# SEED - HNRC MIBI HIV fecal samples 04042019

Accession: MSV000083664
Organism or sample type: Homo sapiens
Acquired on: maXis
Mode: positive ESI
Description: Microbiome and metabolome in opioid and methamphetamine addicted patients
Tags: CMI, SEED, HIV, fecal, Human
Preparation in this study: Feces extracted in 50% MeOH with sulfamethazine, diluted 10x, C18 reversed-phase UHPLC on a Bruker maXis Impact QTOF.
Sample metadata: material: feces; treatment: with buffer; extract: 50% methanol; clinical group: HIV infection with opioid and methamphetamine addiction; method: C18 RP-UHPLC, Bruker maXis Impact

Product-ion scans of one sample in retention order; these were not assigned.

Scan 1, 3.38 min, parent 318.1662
ProductMz: 89.062; 120.043; 155.027; 259.115
rel_int: 94; 51; 100; 51

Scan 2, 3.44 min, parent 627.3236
ProductMz: 86.096; 120.080; 129.103; 169.132; 215.138; 217.139; 245.131; 624.033; 625.037; 627.320
rel_int: 10; 16; 19; 25; 10; 22; 10; 83; 15; 100

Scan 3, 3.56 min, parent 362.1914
ProductMz: 89.059; 90.061; 133.086; 231.116; 362.189
rel_int: 47; 32; 40; 32; 100

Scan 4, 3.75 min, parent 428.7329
ProductMz: 84.080; 103.040; 120.081; 133.086; 144.078; 151.040; 166.092; 188.100; 428.735
rel_int: 14; 28; 32; 31; 14; 14; 17; 18; 100

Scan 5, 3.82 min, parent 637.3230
ProductMz: 343.166; 344.173; 345.177; 346.178; 468.247; 469.257; 470.262; 512.239; 513.244; 637.323
rel_int: 36; 100; 23; 3; 3; 19; 6; 14; 5; 43

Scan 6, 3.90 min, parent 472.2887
ProductMz: 83.083; 166.087; 285.165; 303.173; 321.048; 344.176; 345.181; 346.185; 347.184; 470.264
rel_int: 5; 20; 6; 6; 5; 6; 100; 24; 5; 57

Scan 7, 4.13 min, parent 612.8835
ProductMz: 148.073; 190.084; 202.084; 315.166; 327.169; 367.164; 470.265; 492.246; 508.212; 595.350
rel_int: 18; 34; 63; 34; 27; 25; 17; 100; 15; 21

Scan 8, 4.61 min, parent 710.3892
ProductMz: 331.166; 343.167; 344.170; 456.253; 460.218; 468.256; 585.307; 586.311; 708.373; 710.393
rel_int: 13; 85; 19; 20; 9; 16; 100; 45; 9; 21

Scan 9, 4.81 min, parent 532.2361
ProductMz: 240.157; 339.158; 357.167; 358.176; 455.239; 456.244; 473.252; 474.253; 475.259; 532.234
rel_int: 4; 13; 39; 16; 9; 6; 100; 29; 5; 13

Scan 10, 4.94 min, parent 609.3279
ProductMz: 221.092; 317.151; 318.154; 331.167; 332.171; 466.237; 484.245; 485.248; 486.250; 609.331
rel_int: 4; 31; 9; 17; 5; 4; 100; 36; 8; 13

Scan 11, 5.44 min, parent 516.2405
ProductMz: 341.174; 429.233; 430.237; 435.247; 447.244; 448.249; 457.256; 465.253; 466.258; 514.223
rel_int: 35; 100; 31; 34; 82; 20; 29; 65; 16; 19

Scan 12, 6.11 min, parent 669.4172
ProductMz: 133.087; 311.126; 526.134; 622.031; 650.221; 652.221; 669.419
rel_int: 2; 2; 1; 2; 1; 2; 100

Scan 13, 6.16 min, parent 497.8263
ProductMz: 89.062; 133.088; 147.083; 177.114; 305.162; 349.188; 393.216; 437.243; 481.270; 495.265
rel_int: 78; 100; 44; 38; 27; 28; 34; 44; 55; 39

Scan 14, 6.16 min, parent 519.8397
ProductMz: 89.062; 133.088; 144.080; 147.083; 177.116; 305.162; 349.189; 393.217; 437.242; 481.270
rel_int: 63; 100; 25; 34; 49; 20; 23; 27; 39; 43

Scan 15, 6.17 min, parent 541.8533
ProductMz: 89.062; 133.088; 144.079; 147.083; 177.115; 393.216; 437.245; 481.270; 525.296; 539.291
rel_int: 82; 100; 25; 33; 56; 29; 30; 45; 43; 28

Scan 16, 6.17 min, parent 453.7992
ProductMz: 89.062; 133.088; 147.082; 191.110; 261.135; 305.160; 349.189; 393.217; 437.245; 451.237
rel_int: 88; 87; 100; 40; 49; 62; 50; 58; 38; 56

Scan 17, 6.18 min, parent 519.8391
ProductMz: 89.062; 133.088; 147.082; 177.115; 305.164; 349.190; 393.216; 437.241; 481.272; 495.267
rel_int: 93; 100; 36; 52; 22; 19; 31; 38; 40; 18

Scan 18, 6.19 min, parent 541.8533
ProductMz: 89.062; 133.088; 144.080; 147.083; 177.115; 349.190; 393.215; 437.246; 481.270; 525.297
rel_int: 57; 100; 20; 21; 45; 20; 20; 21; 39; 38

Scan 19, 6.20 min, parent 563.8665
ProductMz: 89.061; 133.088; 144.079; 147.083; 166.093; 177.115; 437.244; 481.272; 525.298; 539.293
rel_int: 61; 100; 43; 23; 21; 46; 26; 28; 31; 24

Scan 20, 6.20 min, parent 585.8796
ProductMz: 89.061; 133.088; 144.078; 147.084; 177.115; 221.142; 316.190; 481.268; 525.300; 569.322
rel_int: 44; 100; 25; 22; 49; 22; 36; 25; 33; 36

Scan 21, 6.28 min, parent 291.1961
ProductMz: 90.054; 217.050; 223.136; 225.154; 241.148; 254.215; 266.180; 267.185; 284.191; 285.192
rel_int: 9; 10; 39; 9; 21; 10; 100; 17; 52; 15

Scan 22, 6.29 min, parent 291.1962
ProductMz: 81.996; 112.038; 128.002; 223.138; 241.148; 243.166; 266.179; 267.183; 284.191; 285.197
rel_int: 8; 10; 8; 23; 22; 9; 100; 15; 52; 10

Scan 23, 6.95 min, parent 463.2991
ProductMz: 128.958; 345.233; 397.242; 415.259; 419.253; 463.302
rel_int: 3; 4; 3; 4; 6; 100

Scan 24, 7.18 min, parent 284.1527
ProductMz: 202.099; 209.108; 210.114; 216.115; 217.122; 224.131; 225.137; 231.138; 233.136; 254.141
rel_int: 48; 32; 46; 22; 79; 100; 47; 24; 53; 98

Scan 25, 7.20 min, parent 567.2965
ProductMz: 343.216; 508.284; 565.370; 567.296
rel_int: 3; 2; 28; 100

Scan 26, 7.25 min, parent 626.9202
ProductMz: 89.061; 128.953; 343.220; 541.010; 542.011; 585.873; 623.032; 624.035; 625.037; 625.387
rel_int: 7; 5; 4; 7; 10; 4; 12; 100; 9; 21

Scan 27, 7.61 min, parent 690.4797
ProductMz: 115.075; 116.077; 147.081; 159.098; 233.189; 277.221; 278.222; 690.473
rel_int: 100; 6; 10; 7; 18; 20; 15; 20

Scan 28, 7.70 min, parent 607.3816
ProductMz: 128.954; 607.384
rel_int: 5; 100

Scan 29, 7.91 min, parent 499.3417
ProductMz: 441.214; 497.276; 497.326; 499.339
rel_int: 16; 37; 5; 100

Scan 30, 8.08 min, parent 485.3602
ProductMz: 485.360
rel_int: 100
